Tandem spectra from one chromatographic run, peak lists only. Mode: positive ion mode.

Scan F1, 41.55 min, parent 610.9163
mass,rel_int
72.919,0.10
90.913,0.09
149.143,0.11
221.079,0.29
239.129,0.19
240.210,0.28
286.052,0.11
300.010,0.12
354.971,0.71
355.934,1.00
356.330,0.27
402.038,0.11
416.101,0.12
420.002,0.11
426.932,0.21
468.850,0.23
510.893,0.42
542.882,0.11

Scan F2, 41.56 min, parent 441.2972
mass,rel_int
69.007,0.05
99.042,1.00
102.084,0.05
153.165,0.04
158.950,0.11
180.931,0.07
352.168,0.36
381.226,0.08
385.405,0.05
441.294,0.43

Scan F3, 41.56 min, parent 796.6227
mass,rel_int
184.085,1.00
185.021,0.09
523.473,0.06
524.476,0.10
537.429,0.05
538.530,0.12
552.520,0.05

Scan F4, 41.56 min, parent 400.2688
mass,rel_int
57.013,0.74
85.065,0.24
95.099,0.22
111.081,0.29
128.983,0.22
147.051,0.21
149.058,0.20
151.020,0.22
165.078,0.29
193.073,0.22
199.052,0.36
211.074,0.20
221.044,0.46
239.057,0.28
249.176,0.94
267.187,1.00
277.088,0.89
295.137,0.62

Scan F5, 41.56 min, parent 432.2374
mass,rel_int
99.042,0.04
119.136,1.00
133.067,0.05
135.077,0.33
147.040,0.06
360.844,0.06

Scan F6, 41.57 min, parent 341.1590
mass,rel_int
56.977,0.17
68.975,0.05
71.076,0.10
73.079,0.94
81.085,0.09
85.092,0.06
91.021,0.76
95.075,0.06
97.121,0.07
99.084,1.00
109.073,0.06
121.127,0.04
187.103,0.07
299.109,0.05
324.881,0.20
325.202,0.09

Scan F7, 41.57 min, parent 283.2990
mass,rel_int
54.926,0.11
88.093,0.40
142.060,1.00

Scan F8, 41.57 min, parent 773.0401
mass,rel_int
100.049,0.71
149.040,0.38
184.117,0.73
221.099,1.00
225.166,0.44
239.105,0.88
239.909,0.42
295.103,0.37
299.141,0.58
369.108,0.36
381.721,0.58
423.690,0.46
438.924,0.31
466.196,0.33
507.935,0.72
511.690,0.38
539.949,0.55
712.922,0.64

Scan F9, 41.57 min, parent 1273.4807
mass,rel_int
135.101,0.29
167.032,0.34
356.658,0.28
369.399,0.26
429.222,0.57
431.891,0.42
479.770,0.57
484.828,0.38
502.022,0.30
511.747,0.27
512.716,0.43
539.006,0.46
540.010,0.52
572.170,0.31
619.817,0.28
620.662,1.00
621.865,0.80
627.882,0.33

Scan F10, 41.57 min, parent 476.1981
mass,rel_int
72.961,0.16
123.135,0.18
142.090,1.00
149.924,0.18
166.963,0.17
222.101,0.17
223.132,0.26
225.034,0.20
226.003,0.35
227.121,0.47
227.980,0.24
239.118,0.27
241.046,0.23
295.960,0.20
296.974,0.18
298.188,0.16
356.089,0.17
371.997,0.29

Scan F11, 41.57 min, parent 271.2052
mass,rel_int
54.932,0.43
56.998,0.47
68.973,0.24
71.005,0.26
88.033,0.70
95.012,0.43
98.988,0.29
109.145,0.37
130.067,0.35
142.033,1.00
147.103,0.32
154.990,0.19
173.160,0.22
197.020,0.22
215.144,0.19
225.144,0.22
229.044,0.50
253.087,0.27

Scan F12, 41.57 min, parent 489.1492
mass,rel_int
74.082,0.34
90.935,0.12
94.961,0.10
105.004,1.00
119.118,0.16
123.007,0.60
136.168,0.12
149.095,0.30
184.208,0.10
330.984,0.11
377.073,0.35
393.380,0.14
399.936,0.11
401.235,0.20
411.035,0.66
418.993,0.36
461.340,0.10
471.270,0.11

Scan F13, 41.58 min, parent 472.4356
mass,rel_int
73.993,0.13
102.142,1.00
108.983,0.14
127.100,0.14
149.025,0.11
177.184,0.15
203.077,0.13
213.062,0.17
231.124,0.68
334.725,0.16
374.872,0.29
384.666,0.40
385.385,0.14
396.443,0.13
402.986,0.14
437.255,0.13
439.500,0.14
447.404,0.19

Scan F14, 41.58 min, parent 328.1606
mass,rel_int
57.005,0.10
72.896,0.06
83.015,0.04
85.079,0.08
89.977,0.05
91.015,0.06
97.106,0.04
99.046,0.16
102.093,0.04
221.035,0.81
224.979,0.33
227.123,0.05
234.197,0.06
239.084,1.00
242.864,0.05
251.940,0.07
293.206,0.05

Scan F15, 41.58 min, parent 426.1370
mass,rel_int
56.930,0.09
66.987,0.07
71.003,0.10
83.977,0.06
85.017,0.11
101.116,0.13
102.136,0.09
115.102,0.07
184.117,0.07
210.121,0.08
229.046,0.67
271.043,0.29
348.968,0.17
355.061,0.09
355.954,1.00
383.244,0.08
383.816,0.51
408.355,0.13

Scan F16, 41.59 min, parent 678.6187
mass,rel_int
184.007,0.44
358.792,0.30
369.345,1.00
373.782,0.13
381.401,0.19
386.693,0.82
401.655,0.42
428.759,0.45
429.081,0.27
443.680,0.32
444.043,0.16
470.865,0.87
485.920,0.41
512.886,0.70
527.757,0.28
528.106,0.21
554.947,0.95
586.889,0.18

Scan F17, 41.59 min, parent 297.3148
mass,rel_int
54.935,0.39
56.902,0.29
69.046,0.20
71.023,0.12
72.967,0.25
81.099,0.30
83.030,0.13
91.024,0.23
93.005,0.11
97.133,0.10
107.034,0.08
121.134,0.09
225.052,0.35
225.945,0.11
227.037,1.00
229.050,0.07
279.152,0.11
282.959,0.18

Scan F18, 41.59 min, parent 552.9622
mass,rel_int
239.014,0.04
241.093,0.05
357.031,0.11
383.668,0.05
384.773,1.00
426.793,0.68
468.838,0.40
510.908,0.16

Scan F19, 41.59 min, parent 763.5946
mass,rel_int
184.125,1.00
185.045,0.34
185.954,0.11
187.080,0.05
286.188,0.07

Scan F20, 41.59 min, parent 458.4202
mass,rel_int
70.966,0.08
74.074,0.27
88.112,0.18
102.142,0.12
109.021,0.19
127.092,1.00
153.009,0.21
181.059,0.31
198.919,0.14
199.241,0.18
203.108,0.29
308.190,0.61
315.131,0.12
352.169,0.08
356.954,0.07
358.665,0.10
405.353,0.08
440.232,0.10

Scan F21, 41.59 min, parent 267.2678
mass,rel_int
56.992,1.00
68.908,0.16
81.024,0.11
83.028,0.10
95.063,0.24
96.980,0.16
99.026,0.12
109.048,0.20
119.115,0.10
123.002,0.14
133.130,0.11
136.963,0.10
149.007,0.20
150.997,0.13
153.085,0.12
165.103,0.12
169.066,0.11
211.162,0.11

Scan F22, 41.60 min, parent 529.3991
mass,rel_int
80.989,0.08
102.142,0.23
103.130,0.14
109.128,0.05
127.022,0.07
135.031,0.04
183.968,1.00
185.097,0.23
284.718,0.04
312.349,0.04
369.329,0.53
512.383,0.16
513.210,0.09

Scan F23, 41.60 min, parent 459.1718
mass,rel_int
73.056,0.26
91.021,0.19
149.003,0.36
149.981,0.40
159.027,0.82
167.043,0.53
167.954,0.23
221.034,0.31
222.171,0.21
224.932,0.80
226.024,1.00
239.037,0.46
240.109,0.58
296.128,0.28
299.106,0.59
299.880,0.55
300.246,0.36
383.276,0.79

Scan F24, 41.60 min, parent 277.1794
mass,rel_int
57.017,1.00
58.053,0.22
59.906,0.67
83.076,0.20
88.006,0.20
90.869,0.18
107.983,0.28
136.070,0.19
160.174,0.18
162.118,0.19
164.986,0.22
180.088,0.19
183.957,0.18
204.964,0.18
221.159,0.25
222.080,0.32
234.068,0.17
236.025,0.89

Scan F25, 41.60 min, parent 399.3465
mass,rel_int
56.971,0.67
71.097,0.24
82.974,0.23
88.004,0.57
101.063,0.27
111.064,0.26
147.101,0.22
151.115,0.20
165.010,0.25
221.148,0.52
239.067,0.49
249.118,1.00
267.246,0.97
277.167,1.00
295.183,0.67
358.708,0.79
372.737,0.81
373.195,0.40

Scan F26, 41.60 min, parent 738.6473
mass,rel_int
184.097,1.00
185.058,0.18

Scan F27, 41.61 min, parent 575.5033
mass,rel_int
66.997,0.46
69.050,0.31
71.017,0.44
81.000,0.86
83.047,0.47
85.078,0.25
94.992,1.00
97.136,0.32
107.113,0.14
121.120,0.31
123.113,0.42
133.117,0.13
135.056,0.14
137.143,0.15
149.160,0.14
161.172,0.14
237.256,0.13
263.149,0.23

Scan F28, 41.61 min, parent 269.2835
mass,rel_int
54.978,0.30
56.995,0.10
69.044,0.07
81.083,0.06
83.068,0.06
97.111,0.06
99.040,1.00
213.150,0.05

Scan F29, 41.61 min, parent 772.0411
mass,rel_int
90.935,0.14
166.954,0.34
184.040,0.38
221.104,0.94
224.960,0.86
239.086,1.00
280.973,0.13
295.089,0.63
299.001,0.61
369.152,0.44
464.799,0.18
489.940,0.20
506.869,0.19
511.319,0.10
523.085,0.13
533.900,0.14
538.865,0.20
728.376,0.10

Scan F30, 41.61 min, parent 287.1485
mass,rel_int
54.917,0.20
57.031,0.21
68.972,0.59
81.088,0.24
93.074,0.19
95.122,0.28
99.047,1.00
109.056,0.33
111.107,0.75
118.994,0.20
121.038,0.22
123.157,0.20
133.109,0.31
135.080,0.38
161.183,0.35
175.076,0.29
227.077,0.18
269.005,0.20

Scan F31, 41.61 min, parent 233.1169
mass,rel_int
56.979,1.00
58.966,0.14
69.064,0.18
81.052,0.14
91.097,0.14
93.059,0.21
95.095,0.24
105.050,0.18
107.036,0.17
109.000,0.15
121.156,0.37
149.084,0.17
158.954,0.14
163.142,0.16
172.996,0.13
177.033,0.49
190.890,0.14
215.043,0.20

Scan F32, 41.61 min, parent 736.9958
mass,rel_int
356.778,0.31
384.822,0.46
400.927,0.36
427.044,0.34
429.912,0.30
441.865,0.46
467.963,0.25
468.950,0.32
483.933,0.32
510.968,0.93
514.883,0.29
526.014,0.24
538.006,0.27
552.970,1.00
619.690,0.44
620.127,0.42
658.737,0.75
659.137,0.71

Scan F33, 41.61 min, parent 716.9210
mass,rel_int
356.758,0.17
357.765,0.30
384.702,0.29
386.034,0.25
427.879,0.59
442.739,0.22
469.841,1.00
484.848,0.32
510.977,0.19
511.834,0.65
512.219,0.24
515.802,0.48
522.865,0.28
543.802,0.35
550.834,0.18
580.053,0.58
592.952,0.41
607.016,0.53

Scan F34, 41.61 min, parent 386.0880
mass,rel_int
72.993,0.12
73.990,0.11
91.020,0.13
149.047,0.14
150.027,0.08
167.028,0.11
221.126,0.21
222.096,0.26
225.042,0.47
226.021,0.51
227.017,0.06
228.007,0.09
239.074,0.16
240.100,0.26
244.915,0.05
296.119,0.07
300.027,0.15
357.738,1.00

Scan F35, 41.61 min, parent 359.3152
mass,rel_int
81.037,0.05
99.021,1.00
100.019,0.36
177.074,0.05
269.197,0.04
270.067,0.12

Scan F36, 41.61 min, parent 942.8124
mass,rel_int
82.948,1.00
88.053,0.88
105.101,0.48
250.182,0.32
264.319,0.33
298.822,0.45
403.739,0.34
423.159,0.35
521.180,0.57
526.508,0.48
549.432,0.66
549.993,0.41
575.377,0.51
577.426,0.52
577.753,0.48
638.120,0.42
694.744,0.49
725.420,0.49

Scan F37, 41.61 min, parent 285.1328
mass,rel_int
54.944,0.66
56.997,1.00
63.008,0.37
71.072,0.59
83.002,0.37
85.093,0.38
88.019,0.52
89.056,0.38
98.958,0.85
123.161,0.37
124.992,0.46
142.030,0.67
143.055,0.96
144.116,0.78
159.936,0.42
243.097,0.38
257.046,0.34
268.894,0.73

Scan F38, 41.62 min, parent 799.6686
mass,rel_int
184.065,1.00
185.109,0.13
381.167,0.07

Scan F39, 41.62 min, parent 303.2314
mass,rel_int
56.925,0.25
68.972,0.14
81.007,0.36
97.077,0.14
99.041,1.00
100.048,0.51
107.008,0.14
109.056,0.21
111.043,0.14
120.999,0.19
123.083,0.23
135.062,0.26
147.006,0.15
158.941,0.14
201.052,0.27
214.126,0.20
261.079,0.19
285.312,0.19

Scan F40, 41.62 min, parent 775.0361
mass,rel_int
102.124,0.35
184.034,0.13
315.336,1.00
355.960,0.11
383.786,0.25
425.858,0.21
440.818,0.11
467.911,0.42
482.822,0.18
509.897,0.58
513.868,0.35
514.842,0.12
536.920,0.12
542.026,0.41
552.017,0.14
578.019,0.25
604.973,0.29
714.940,0.41

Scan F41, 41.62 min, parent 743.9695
mass,rel_int
184.095,0.08
384.702,0.12
412.707,0.42
426.825,0.10
427.695,0.18
454.725,0.36
468.851,0.08
469.543,0.22
469.938,0.14
483.886,0.12
484.732,0.09
496.904,0.55
511.840,0.75
525.836,0.13
538.949,1.00
578.932,0.14
620.848,0.78
701.896,0.11

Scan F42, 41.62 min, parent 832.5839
mass,rel_int
146.922,0.19
184.129,1.00
239.126,0.06
285.047,0.06
299.047,0.24
341.084,0.05
354.959,0.14
355.304,0.12
358.998,0.05
414.966,0.05
561.245,0.05
561.689,0.06
627.490,0.09
649.567,0.81
650.092,0.06
773.548,0.45

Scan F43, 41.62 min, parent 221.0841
mass,rel_int
56.943,0.07
72.955,0.20
75.100,0.08
91.032,0.22
93.084,0.09
107.070,0.06
121.067,0.08
135.014,0.05
139.088,0.05
148.957,1.00
163.036,0.06
177.003,0.07
208.964,0.08

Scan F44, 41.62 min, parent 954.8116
mass,rel_int
100.085,1.00
123.048,0.20
231.169,0.29
262.837,0.29
303.243,0.22
321.223,0.20
345.767,0.24
357.354,0.24
388.073,0.19
607.679,0.25
609.690,0.23
650.592,0.52
669.727,0.24
672.698,0.24
719.444,0.22
809.044,0.29
810.435,0.21
936.873,0.36

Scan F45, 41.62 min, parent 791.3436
mass,rel_int
125.020,0.04
146.897,0.04
184.087,1.00
314.337,0.32
315.337,0.51
521.665,0.05
651.637,0.05
775.488,0.17

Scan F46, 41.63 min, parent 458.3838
mass,rel_int
56.957,0.11
88.082,0.23
103.080,0.08
109.143,0.14
127.090,1.00
153.103,0.13
165.077,0.09
181.095,0.34
184.835,0.14
199.083,0.15
203.118,0.39
209.178,0.09
256.110,0.08
308.342,0.59
315.158,0.08
359.008,0.11
398.188,0.09
402.155,0.14

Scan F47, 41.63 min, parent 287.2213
mass,rel_int
54.926,0.23
69.048,0.39
70.962,0.13
80.964,0.27
99.071,1.00
110.940,0.26
117.133,0.22
119.036,0.21
125.009,0.16
133.116,0.16
135.122,0.33
147.131,0.16
149.008,0.15
161.037,0.23
163.016,0.25
175.185,0.26
227.038,0.12
269.292,0.15

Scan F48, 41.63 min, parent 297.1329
mass,rel_int
54.919,0.17
57.018,0.18
69.052,0.12
71.082,0.13
72.961,0.10
81.066,0.22
83.039,0.10
91.010,0.31
93.055,0.17
97.059,0.14
121.061,0.10
199.069,0.10
225.046,0.52
225.994,0.16
226.970,1.00
228.923,0.19
281.010,0.10
282.964,0.20

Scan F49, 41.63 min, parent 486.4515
mass,rel_int
60.010,1.00
71.005,0.06
88.111,0.25
101.125,0.06
102.083,0.13
177.189,0.05
184.778,0.07
203.031,0.09
317.039,0.06
344.134,0.06
358.065,0.06
358.775,0.14
367.390,0.07
374.754,0.11
401.786,0.10
402.805,0.12
433.166,0.08
444.847,0.08

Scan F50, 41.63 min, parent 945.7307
mass,rel_int
103.910,0.60
202.044,0.52
349.153,0.33
353.104,0.60
397.375,0.31
523.636,0.34
625.010,1.00
661.580,0.37
663.505,0.85
671.445,0.43
692.992,0.34
701.802,0.60
716.514,0.46
721.872,0.33
733.812,0.30
749.424,0.31
756.497,0.33
775.408,0.37

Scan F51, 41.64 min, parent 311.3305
mass,rel_int
56.989,0.13
68.961,0.08
71.052,0.07
73.013,0.20
83.114,0.09
85.036,0.04
91.089,0.18
95.101,0.05
209.135,0.06
221.018,0.72
225.060,0.43
239.047,1.00
293.002,0.04

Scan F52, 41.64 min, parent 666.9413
mass,rel_int
149.040,0.19
217.109,0.23
369.202,0.32
370.393,0.33
371.196,0.23
403.161,0.18
413.786,0.20
416.845,0.38
417.191,0.33
458.548,0.35
459.066,0.41
473.563,0.23
500.891,0.45
515.852,0.74
529.806,0.34
542.864,1.00
624.822,0.57
625.195,0.32

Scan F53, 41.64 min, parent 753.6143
mass,rel_int
86.032,0.05
184.056,1.00
185.053,0.27
186.022,0.12
570.624,0.06

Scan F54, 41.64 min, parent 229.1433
mass,rel_int
54.926,0.09
56.979,0.07
68.994,0.20
83.039,0.05
88.102,0.12
95.118,0.08
100.020,1.00
104.993,0.05
108.029,0.07
109.061,0.05
114.098,0.14
115.034,0.10
145.101,0.04
147.160,0.05
150.974,0.10

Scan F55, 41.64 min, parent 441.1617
mass,rel_int
56.912,0.04
70.979,0.04
83.044,0.05
99.090,1.00
159.082,0.11
352.009,0.42
356.950,0.20
381.425,0.12
385.468,0.04
398.742,0.06

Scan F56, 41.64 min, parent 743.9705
mass,rel_int
184.036,0.30
286.311,1.00
414.456,0.11
414.893,0.12
428.988,0.09
456.788,0.25
471.747,0.10
498.933,0.35
513.586,0.22
513.890,0.17
540.791,0.37
541.104,0.09
563.799,0.08
580.864,0.09
621.860,0.08
622.588,0.15
623.021,0.46
727.760,0.09

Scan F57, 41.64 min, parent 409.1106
mass,rel_int
57.063,0.26
71.083,0.13
81.041,0.21
83.096,0.10
95.071,0.11
96.992,0.14
101.025,0.16
109.145,0.19
121.048,0.10
164.978,0.18
228.975,1.00
270.994,0.80
279.115,0.11
306.981,0.20
354.749,0.11
373.101,0.11
382.828,0.11
391.347,0.20

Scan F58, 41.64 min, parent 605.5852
mass,rel_int
69.062,0.15
71.100,0.18
81.050,0.18
83.069,0.25
95.073,0.20
97.061,0.12
109.113,0.23
111.100,0.12
120.932,0.07
135.064,0.12
202.028,0.12
265.280,0.35
299.340,1.00
346.315,0.98
569.586,0.08
570.585,0.80
570.989,0.10
587.541,0.12

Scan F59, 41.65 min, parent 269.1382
mass,rel_int
54.897,0.36
56.928,0.54
57.964,0.12
68.969,0.13
71.040,0.34
80.893,0.14
95.122,0.13
98.053,0.10
99.000,0.84
100.081,1.00
102.964,0.11
147.116,0.10
150.149,0.09
151.079,0.08
154.129,0.09
158.106,0.24
159.094,0.12
252.131,0.11

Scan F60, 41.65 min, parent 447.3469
mass,rel_int
56.980,0.26
71.062,0.21
73.102,0.13
85.047,0.21
91.102,0.20
92.085,0.12
99.070,0.25
100.132,0.15
142.073,0.11
149.007,1.00
149.978,0.34
151.073,0.13
284.699,0.12
285.803,0.13
359.817,0.19
360.905,0.20
361.418,0.15
361.940,0.49

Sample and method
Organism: Homo sapiens
Mass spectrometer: Orbitrap Eclipse
Study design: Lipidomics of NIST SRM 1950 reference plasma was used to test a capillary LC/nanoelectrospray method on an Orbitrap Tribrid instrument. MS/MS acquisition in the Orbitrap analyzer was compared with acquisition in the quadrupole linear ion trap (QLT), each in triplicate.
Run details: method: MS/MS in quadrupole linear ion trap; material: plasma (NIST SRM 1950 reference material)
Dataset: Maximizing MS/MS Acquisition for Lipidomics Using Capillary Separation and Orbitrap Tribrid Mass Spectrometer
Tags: lipidomics, nanoLC, tribrid instrument
Accession: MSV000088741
